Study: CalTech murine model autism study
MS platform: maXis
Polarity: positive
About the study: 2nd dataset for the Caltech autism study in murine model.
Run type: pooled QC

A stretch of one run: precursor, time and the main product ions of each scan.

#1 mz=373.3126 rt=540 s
m/z 121.0304, 12 / 125.1327, 6 / 152.9883, 8 / 165.1118, 7 / 229.1343, 8 / 245.1135, 5 / 295.2202, 6 / 313.2909, 8 / 342.1570, 6 / 352.2203, 6 / 355.3140, 6 / 360.0288, 6 / 360.7767, 9 / 371.1775, 3 / 371.2075, 7 / 373.3124, 100

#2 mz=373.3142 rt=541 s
m/z 75.0260, 8 / 77.0092, 13 / 95.0163, 12 / 113.0577, 16 / 117.0721, 10 / 131.0898, 10 / 184.0696, 10 / 208.1803, 10 / 213.2095, 8 / 285.8041, 7 / 313.1797, 7 / 319.1063, 13 / 330.8083, 6 / 332.8291, 6 / 354.1531, 10 / 355.0641, 9 / 355.2997, 8 / 356.0723, 10 / 366.9055, 7 / 373.3123, 100

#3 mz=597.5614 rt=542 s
m/z 95.0915, 2 / 109.1028, 3 / 117.0460, 2 / 129.0746, 2 / 131.0866, 2 / 139.1489, 2 / 144.9926, 2 / 200.1249, 3 / 217.1164, 2 / 244.1662, 2 / 286.8727, 2 / 301.2206, 3 / 313.2883, 3 / 331.2983, 2 / 367.2156, 3 / 421.7380, 2 / 431.0325, 3 / 562.9001, 2 / 563.4375, 2 / 581.5178, 2 / 588.8937, 2 / 597.5635, 100

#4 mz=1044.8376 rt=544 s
m/z 184.0754, 7 / 292.1152, 3 / 318.0564, 3 / 403.2438, 3 / 419.2771, 15 / 421.2642, 3 / 437.2846, 13 / 438.2869, 7 / 478.3527, 5 / 496.2757, 4 / 496.3578, 100 / 497.3649, 31 / 498.3547, 6 / 499.3638, 4 / 549.4954, 3 / 681.2342, 2 / 718.9849, 3 / 755.5476, 3 / 756.5469, 5 / 881.4836, 2 / 1042.8462, 3 / 1044.8342, 59

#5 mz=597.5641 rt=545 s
m/z 87.0456, 5 / 95.0143, 3 / 117.0362, 4 / 124.9867, 3 / 133.0856, 4 / 176.9882, 3 / 177.1114, 3 / 211.1869, 3 / 253.1041, 3 / 307.1455, 3 / 331.3018, 3 / 353.6960, 3 / 358.2269, 3 / 403.7592, 3 / 448.2891, 3 / 461.7630, 3 / 485.2628, 4 / 580.5326, 3 / 594.3785, 4 / 595.4271, 3 / 595.9230, 9 / 597.5640, 100

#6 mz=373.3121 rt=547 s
m/z 86.0506, 6 / 101.0319, 12 / 121.0679, 12 / 127.0945, 6 / 132.9879, 6 / 139.0943, 10 / 144.0221, 10 / 168.0548, 10 / 190.9023, 12 / 218.9071, 5 / 223.0835, 7 / 242.1397, 8 / 295.2837, 9 / 313.2926, 12 / 314.2966, 6 / 316.2848, 6 / 319.0819, 13 / 321.1993, 7 / 331.2997, 19 / 339.1731, 9 / 371.2502, 6 / 373.3152, 100

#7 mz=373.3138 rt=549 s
m/z 75.0253, 9 / 77.0059, 6 / 115.0599, 8 / 116.0818, 7 / 121.0316, 5 / 132.0944, 7 / 177.1291, 4 / 178.9232, 9 / 245.1828, 4 / 263.1379, 6 / 288.8557, 5 / 289.2516, 5 / 313.3050, 8 / 349.0422, 8 / 349.3149, 6 / 357.0702, 5 / 358.2916, 12 / 366.0980, 5 / 373.3139, 100

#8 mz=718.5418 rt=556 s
m/z 83.0852, 4 / 95.0835, 2 / 137.1342, 2 / 180.0435, 2 / 184.0730, 9 / 197.0476, 2 / 239.2358, 4 / 264.2684, 4 / 265.2617, 2 / 274.0928, 8 / 282.2742, 1 / 308.2964, 4 / 313.2721, 3 / 339.2898, 3 / 385.1696, 1 / 478.3309, 2 / 577.1635, 2 / 577.5202, 100 / 578.5217, 38 / 579.5235, 7 / 588.5323, 2 / 718.5394, 43

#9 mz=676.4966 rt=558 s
m/z 124.9972, 3 / 126.0534, 3 / 184.0733, 100 / 185.0742, 5 / 201.0026, 2 / 228.0537, 2 / 242.8411, 3 / 250.1250, 3 / 259.1689, 3 / 311.1898, 2 / 364.0341, 2 / 379.2391, 2 / 403.2008, 2 / 504.3430, 4 / 526.3144, 2 / 533.5016, 3 / 592.6611, 2 / 631.3713, 3 / 647.4235, 3 / 673.4924, 2 / 674.3196, 2 / 676.4995, 35

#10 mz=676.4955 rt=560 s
m/z 101.0702, 5 / 120.0905, 5 / 124.9977, 17 / 145.0796, 5 / 184.0737, 100 / 185.0758, 7 / 186.0727, 5 / 237.1260, 5 / 282.8496, 4 / 295.1171, 5 / 329.2589, 5 / 357.1930, 5 / 386.1137, 3 / 411.2525, 3 / 448.2734, 3 / 456.3263, 3 / 468.8691, 3 / 487.3646, 7 / 567.6595, 6 / 621.0816, 6 / 656.6097, 4 / 676.4895, 68

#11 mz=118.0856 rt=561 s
m/z 94.9428, 8 / 118.0855, 100

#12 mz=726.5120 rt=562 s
m/z 121.0279, 3 / 124.9998, 7 / 146.9801, 5 / 184.0729, 100 / 188.1761, 2 / 256.0865, 3 / 264.2661, 7 / 265.2669, 2 / 274.0922, 19 / 282.2701, 2 / 292.1005, 5 / 293.1108, 5 / 313.2792, 3 / 520.5034, 4 / 521.5128, 4 / 545.4493, 2 / 669.4474, 2 / 685.4393, 4 / 700.5831, 3 / 723.9965, 2 / 724.5248, 4 / 726.5073, 16

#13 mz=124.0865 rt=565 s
m/z 115.9598, 4 / 124.0866, 100

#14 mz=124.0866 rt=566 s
m/z 123.0552, 5 / 123.0909, 35 / 123.9638, 5 / 124.0391, 11 / 124.0876, 100

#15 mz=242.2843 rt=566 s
m/z 97.0253, 8 / 174.8761, 7 / 181.0491, 12 / 242.2808, 100

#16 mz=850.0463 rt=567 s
m/z 81.0707, 12 / 175.9908, 11 / 184.0760, 50 / 255.9840, 13 / 268.0028, 27 / 283.9926, 17 / 300.2685, 21 / 305.9921, 24 / 312.0265, 17 / 390.3185, 14 / 503.3431, 12 / 503.9412, 18 / 543.9647, 20 / 549.4855, 13 / 675.9341, 11 / 675.9782, 27 / 780.5939, 22 / 808.0001, 100 / 809.0018, 42 / 832.4751, 68 / 847.7007, 16 / 850.0480, 30

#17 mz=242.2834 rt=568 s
m/z 155.0649, 12 / 156.9987, 15 / 160.9446, 12 / 177.9415, 10 / 238.8941, 14 / 242.2815, 100

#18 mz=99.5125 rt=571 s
m/z 87.0045, 26 / 96.0091, 30 / 97.0096, 100 / 98.0061, 22

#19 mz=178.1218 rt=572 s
m/z 119.0479, 27 / 132.9974, 9 / 154.9354, 5 / 178.1246, 100

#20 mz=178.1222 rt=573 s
m/z 91.0534, 7 / 94.1192, 5 / 96.0809, 13 / 116.9709, 8 / 119.0465, 19 / 149.0958, 10 / 153.9382, 5 / 159.9416, 11 / 159.9700, 7 / 160.9687, 12 / 162.0981, 5 / 171.9438, 9 / 178.1204, 100

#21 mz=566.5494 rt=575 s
m/z 79.0539, 2 / 173.0781, 2 / 248.2532, 3 / 252.2697, 10 / 264.2143, 3 / 264.2664, 100 / 265.2721, 24 / 282.2736, 20 / 309.1393, 3 / 309.3417, 2 / 360.8960, 2 / 369.1677, 2 / 369.7663, 2 / 373.9318, 3 / 427.8137, 5 / 438.3087, 3 / 530.5355, 5 / 531.5198, 4 / 548.4548, 2 / 548.5388, 53 / 549.5461, 6 / 550.5383, 4

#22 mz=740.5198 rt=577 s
m/z 103.0743, 11 / 163.9885, 11 / 164.0098, 60 / 184.0732, 44 / 237.1113, 10 / 271.9847, 14 / 308.2974, 14 / 309.9594, 12 / 314.2800, 15 / 339.2872, 23 / 349.1639, 10 / 577.5237, 41 / 578.5046, 15 / 599.5047, 14 / 600.4908, 14 / 603.5377, 100 / 604.4637, 11 / 604.4934, 15 / 604.5417, 38 / 697.4819, 24 / 737.4706, 17 / 740.5292, 93

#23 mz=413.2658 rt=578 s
m/z 119.0840, 6 / 125.0006, 6 / 151.0002, 8 / 155.1054, 5 / 165.1625, 6 / 171.0033, 7 / 184.8850, 4 / 191.0038, 7 / 197.0479, 7 / 217.0651, 7 / 220.9112, 7 / 300.7901, 5 / 305.1090, 6 / 311.1361, 8 / 321.1393, 7 / 327.1594, 5 / 339.1503, 6 / 354.0804, 4 / 367.2858, 4 / 368.2038, 5 / 397.1436, 5 / 413.2618, 100

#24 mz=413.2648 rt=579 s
m/z 121.1013, 6 / 128.0802, 8 / 178.1594, 5 / 183.9982, 8 / 188.1051, 5 / 189.0184, 7 / 215.9539, 5 / 217.0672, 6 / 220.1025, 6 / 223.0937, 5 / 235.1004, 5 / 239.2430, 5 / 268.2694, 8 / 270.0384, 6 / 301.1423, 10 / 327.1649, 7 / 329.1610, 10 / 354.2045, 5 / 362.9163, 7 / 379.7634, 6 / 379.9210, 6 / 413.2681, 100

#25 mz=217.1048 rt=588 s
m/z 129.1006, 7 / 146.0990, 12 / 151.9419, 8 / 153.9375, 15 / 177.0195, 6 / 191.9659, 5 / 217.1048, 100

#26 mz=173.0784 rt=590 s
m/z 116.0689, 13 / 131.9287, 9 / 149.9360, 12 / 149.9676, 9 / 173.0788, 100

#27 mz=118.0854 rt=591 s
m/z 92.9489, 9 / 94.9453, 18 / 116.0600, 16 / 118.0845, 100

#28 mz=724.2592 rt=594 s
m/z 101.0708, 18 / 121.0301, 6 / 184.0732, 100 / 185.0775, 15 / 274.0912, 25 / 292.1034, 8 / 364.2671, 8 / 520.5092, 8 / 579.5277, 15 / 580.5298, 6 / 627.1747, 7 / 667.1946, 8 / 683.2297, 61 / 684.2401, 22 / 685.2304, 21 / 685.4311, 27 / 686.2206, 7 / 686.4327, 8 / 720.5684, 15 / 721.5519, 8 / 722.5513, 6 / 724.2655, 24

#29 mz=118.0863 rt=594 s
m/z 96.7866, 22 / 118.0857, 100

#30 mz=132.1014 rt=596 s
m/z 78.9990, 18 / 86.0973, 42 / 91.0081, 16 / 97.0095, 93 / 98.0062, 18 / 106.0170, 43 / 109.0192, 30 / 110.0130, 18 / 111.0193, 100 / 112.0182, 50 / 115.0774, 13 / 115.9629, 16 / 117.9393, 19 / 118.9715, 16 / 120.0259, 35 / 121.0243, 16 / 121.9653, 15 / 132.0998, 63

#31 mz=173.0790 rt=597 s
m/z 111.0969, 10 / 150.9398, 9 / 169.9556, 5 / 173.0757, 100

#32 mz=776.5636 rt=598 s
m/z 146.9797, 10 / 184.0747, 100 / 185.0755, 6 / 279.2648, 6 / 294.3192, 6 / 307.3063, 7 / 358.2990, 6 / 385.2715, 63 / 386.2758, 20 / 389.3037, 14 / 390.2833, 11 / 392.2939, 18 / 393.2967, 6 / 575.5088, 6 / 597.4752, 10 / 598.4919, 7 / 635.5415, 11 / 637.5558, 6 / 693.9958, 17 / 731.5036, 6 / 774.5370, 17 / 776.5628, 59

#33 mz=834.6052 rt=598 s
m/z 131.0844, 6 / 142.9957, 4 / 171.0465, 3 / 172.9918, 3 / 173.0762, 7 / 184.0727, 100 / 185.0770, 15 / 207.9986, 7 / 209.9221, 3 / 268.0060, 5 / 499.1761, 3 / 577.5165, 6 / 648.4973, 6 / 649.5128, 20 / 650.5227, 9 / 651.5301, 8 / 695.5045, 10 / 696.5115, 4 / 831.5657, 4 / 831.6964, 4 / 832.5123, 4 / 834.5964, 52

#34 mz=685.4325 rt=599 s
m/z 107.0850, 3 / 147.1200, 4 / 179.1027, 3 / 184.0766, 4 / 189.1626, 4 / 213.1139, 3 / 221.0755, 3 / 225.1856, 3 / 264.2673, 3 / 304.3680, 4 / 327.0783, 3 / 336.9577, 3 / 401.1923, 3 / 409.2147, 3 / 441.2048, 4 / 496.2637, 6 / 496.4467, 3 / 545.4615, 4 / 645.3065, 3 / 682.2764, 3 / 683.1090, 3 / 685.4359, 100

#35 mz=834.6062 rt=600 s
m/z 103.0540, 3 / 117.0681, 5 / 125.0020, 4 / 133.1026, 4 / 139.1140, 3 / 141.0714, 3 / 166.0956, 3 / 173.0785, 8 / 184.0730, 100 / 186.0776, 3 / 186.1048, 3 / 265.2719, 3 / 268.0063, 3 / 649.5204, 18 / 650.5209, 13 / 695.5056, 16 / 696.5057, 7 / 697.5226, 5 / 780.5564, 3 / 830.5483, 3 / 832.5859, 3 / 834.6047, 33

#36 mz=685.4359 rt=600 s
m/z 149.0068, 3 / 229.1561, 4 / 236.2095, 3 / 251.0528, 3 / 328.0837, 6 / 341.1268, 3 / 359.2907, 3 / 361.2793, 3 / 446.2911, 3 / 478.7972, 3 / 484.6927, 3 / 496.2676, 5 / 599.0253, 3 / 599.9376, 4 / 607.4072, 4 / 608.3885, 5 / 609.4196, 3 / 663.0441, 3 / 666.2238, 3 / 683.4259, 5 / 683.5888, 3 / 685.4333, 100

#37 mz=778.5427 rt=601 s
m/z 121.1004, 3 / 125.0008, 5 / 146.9801, 3 / 184.0397, 2 / 184.0731, 100 / 294.2945, 2 / 385.2719, 9 / 386.2703, 2 / 389.3031, 5 / 390.2791, 2 / 390.3165, 3 / 392.2975, 4 / 508.2759, 2 / 575.5051, 3 / 597.4838, 4 / 635.5322, 2 / 637.5557, 3 / 693.9813, 4 / 721.4700, 3 / 775.5386, 2 / 776.5604, 9 / 778.5425, 24

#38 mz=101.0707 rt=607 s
m/z 98.0049, 9 / 101.0704, 100

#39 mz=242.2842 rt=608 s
m/z 112.1205, 12 / 115.9796, 12 / 202.0918, 10 / 240.2262, 8 / 242.2815, 100

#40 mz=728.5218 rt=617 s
m/z 86.0965, 2 / 124.9984, 6 / 146.9811, 4 / 184.0731, 100 / 185.0770, 4 / 521.4507, 1 / 543.4379, 4 / 544.4401, 1 / 667.4325, 3 / 668.4327, 1 / 685.4345, 18 / 686.4393, 10 / 687.4469, 1 / 726.5037, 14 / 728.5239, 22

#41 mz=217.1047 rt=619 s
m/z 134.0862, 8 / 135.9242, 3 / 138.0317, 7 / 143.9771, 8 / 157.0244, 5 / 174.9621, 4 / 217.1041, 100

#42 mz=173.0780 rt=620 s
m/z 129.0658, 11 / 130.0847, 8 / 132.1073, 11 / 173.0766, 100

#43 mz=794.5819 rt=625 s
m/z 79.0553, 4 / 133.1012, 2 / 146.9826, 5 / 184.0734, 100 / 185.0717, 3 / 267.2701, 3 / 279.1688, 2 / 385.2748, 4 / 413.3301, 2 / 450.2975, 4 / 605.5488, 2 / 649.5001, 3 / 650.5341, 5 / 651.5321, 6 / 652.5446, 4 / 653.4812, 3 / 653.5496, 40 / 654.5501, 25 / 655.5500, 5 / 726.5806, 3 / 736.4893, 3 / 792.5409, 7

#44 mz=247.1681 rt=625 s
m/z 124.0863, 100 / 125.0921, 7 / 165.1124, 7 / 169.0958, 8 / 194.8657, 6 / 206.1441, 10 / 222.9682, 4 / 245.2886, 3 / 247.1662, 22

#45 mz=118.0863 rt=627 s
m/z 94.9426, 11 / 118.0878, 100

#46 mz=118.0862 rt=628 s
m/z 116.9723, 14 / 117.9682, 7 / 118.0514, 5 / 118.0858, 100

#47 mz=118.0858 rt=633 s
m/z 116.9730, 25 / 117.1163, 12 / 118.0851, 100

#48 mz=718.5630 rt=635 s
m/z 81.0693, 2 / 87.0437, 5 / 122.0887, 2 / 156.1881, 2 / 168.0602, 2 / 184.0745, 100 / 185.0771, 11 / 203.1282, 2 / 264.2711, 3 / 339.2917, 2 / 496.3480, 2 / 573.5024, 2 / 577.4569, 3 / 577.5220, 22 / 578.5211, 9 / 578.8271, 2 / 579.5285, 5 / 673.4640, 2 / 698.4924, 2 / 715.5117, 2 / 716.5157, 4 / 718.5711, 25

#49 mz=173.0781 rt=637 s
m/z 116.9689, 10 / 173.0783, 100

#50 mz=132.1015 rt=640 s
m/z 86.0946, 53 / 88.0051, 27 / 89.0016, 17 / 97.0107, 100 / 98.0036, 24 / 100.0142, 16 / 106.0174, 11 / 107.0163, 13 / 108.0129, 14 / 109.0153, 14 / 111.0209, 83 / 112.0210, 16 / 115.9641, 25 / 116.9683, 7 / 120.0282, 31 / 121.9667, 17 / 132.1038, 84

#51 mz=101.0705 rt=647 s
m/z 98.0057, 11 / 101.0706, 100

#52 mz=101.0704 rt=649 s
m/z 88.9982, 7 / 97.0312, 7 / 98.0086, 11 / 101.0691, 100

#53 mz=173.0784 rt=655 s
m/z 98.0564, 13 / 130.0585, 5 / 148.9912, 11 / 173.0783, 100

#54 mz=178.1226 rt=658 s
m/z 92.0566, 9 / 119.0487, 31 / 119.0915, 11 / 178.1186, 100

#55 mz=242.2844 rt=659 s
m/z 115.9651, 13 / 124.0775, 12 / 166.0592, 11 / 172.0865, 9 / 242.2868, 100

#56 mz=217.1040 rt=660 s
m/z 151.9407, 11 / 152.9382, 4 / 159.0899, 6 / 169.9277, 7 / 169.9554, 6 / 171.9468, 7 / 176.9480, 7 / 190.1633, 6 / 193.9707, 11 / 217.1040, 100

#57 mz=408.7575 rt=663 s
m/z 81.0692, 73 / 117.0674, 41 / 131.0001, 41 / 162.9938, 43 / 163.0162, 38 / 169.0154, 35 / 177.0188, 41 / 189.0029, 49 / 195.1384, 36 / 203.0512, 32 / 213.0007, 32 / 214.0035, 36 / 239.0506, 36 / 261.0793, 38 / 272.2533, 35 / 272.9830, 38 / 325.1302, 44 / 339.1824, 100 / 340.1899, 41 / 357.1926, 64 / 361.1889, 34 / 367.1974, 68

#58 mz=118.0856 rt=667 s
m/z 116.9704, 21 / 117.9596, 18 / 117.9767, 5 / 118.0855, 100

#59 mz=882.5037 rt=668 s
m/z 121.1082, 7 / 184.0718, 65 / 186.1271, 7 / 207.9985, 12 / 284.0051, 13 / 285.0015, 7 / 303.9818, 11 / 305.9802, 100 / 306.9807, 14 / 387.2879, 7 / 504.3493, 8 / 577.5271, 9 / 649.5229, 11 / 697.5195, 55 / 698.5311, 20 / 699.5262, 7 / 701.5672, 17 / 702.5620, 9 / 861.5046, 12 / 862.4983, 15 / 880.5193, 7 / 882.4932, 88

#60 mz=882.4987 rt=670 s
m/z 95.0874, 7 / 143.0849, 6 / 159.1184, 6 / 173.1469, 6 / 184.0742, 83 / 185.0775, 12 / 283.9948, 19 / 305.9792, 100 / 306.9801, 18 / 385.2778, 8 / 387.2916, 9 / 553.8305, 6 / 577.5297, 6 / 697.5194, 33 / 698.5179, 14 / 701.5481, 18 / 702.5625, 7 / 843.9695, 11 / 861.4988, 8 / 878.5322, 7 / 880.5939, 6 / 882.4966, 90

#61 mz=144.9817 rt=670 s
m/z 101.0673, 5 / 117.9852, 5 / 121.9662, 100 / 123.9647, 4 / 127.9744, 3 / 144.9829, 51

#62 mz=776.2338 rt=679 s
m/z 146.9825, 84 / 149.0449, 37 / 184.0727, 100 / 223.0664, 58 / 299.0615, 68 / 344.9792, 25 / 355.0716, 87 / 356.0735, 48 / 359.0235, 69 / 371.0950, 51 / 373.0963, 42 / 388.2936, 27 / 429.0900, 34 / 446.1191, 29 / 478.3236, 54 / 595.4675, 37 / 693.9808, 26 / 719.4501, 40 / 723.4882, 26 / 760.5889, 26 / 772.5265, 78 / 774.5582, 50

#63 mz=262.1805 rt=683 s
m/z 135.9667, 13 / 164.1068, 11 / 179.1143, 11 / 203.1176, 10 / 221.1582, 12 / 235.8965, 9 / 238.9014, 10 / 262.1818, 100
